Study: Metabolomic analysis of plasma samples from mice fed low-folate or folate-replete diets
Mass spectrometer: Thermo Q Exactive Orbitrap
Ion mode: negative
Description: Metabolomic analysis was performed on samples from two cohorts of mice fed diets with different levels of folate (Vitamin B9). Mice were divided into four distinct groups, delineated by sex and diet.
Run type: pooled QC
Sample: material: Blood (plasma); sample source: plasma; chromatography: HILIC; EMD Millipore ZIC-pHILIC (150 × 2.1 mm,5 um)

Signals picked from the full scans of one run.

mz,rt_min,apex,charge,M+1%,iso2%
294.766,6.44,3.5e4,-,-,-
204.080,6.44,2.2e4,-,-,-
429.155,6.46,1.1e5,1,26,-
331.030,6.46,4.9e4,-,-,-
166.062,6.46,3.1e4,-,-,-
121.041,6.46,2.2e4,-,-,-
149.047,6.46,2.0e4,-,-,-
243.019,6.46,1.7e4,-,-,-
138.988,6.46,1.7e4,-,-,-
455.026,6.48,6.7e4,-,-,-
378.051,6.50,1.0e5,-,-,-
201.114,6.50,3.3e4,-,-,-
469.013,6.50,1.5e4,-,-,-
408.091,6.52,2.6e4,-,-,-
211.135,6.52,2.0e4,-,-,-
227.130,6.52,1.5e4,-,-,-
306.077,6.52,1.5e4,-,-,-
467.142,6.54,9.1e4,1,29,-
240.144,6.54,2.0e4,-,-,-
249.171,6.56,1.9e4,-,-,-
172.930,6.56,1.6e4,-,-,-
167.072,6.56,1.6e4,-,-,-
172.952,6.56,1.6e4,-,-,-
327.110,6.56,1.6e4,-,-,-
489.068,6.58,2.8e4,-,-,-
182.013,6.58,1.8e4,-,-,-
269.249,6.58,1.8e4,-,-,-
462.855,6.58,1.6e4,-,-,-
243.088,6.60,4.7e4,-,-,-
169.062,6.60,1.8e4,-,-,-
288.059,6.60,1.7e4,-,-,-
495.120,6.62,6.5e4,1,31,-
310.130,6.62,6.5e4,-,-,-
348.088,6.62,6.2e4,-,-,-
224.093,6.62,3.1e4,-,-,-
415.876,6.62,2.6e4,-,-,-
312.973,6.62,2.4e4,-,-,-
292.768,6.62,2.2e4,-,-,-
92.026,6.62,1.5e4,-,-,-
136.992,6.64,7.4e4,-,-,-
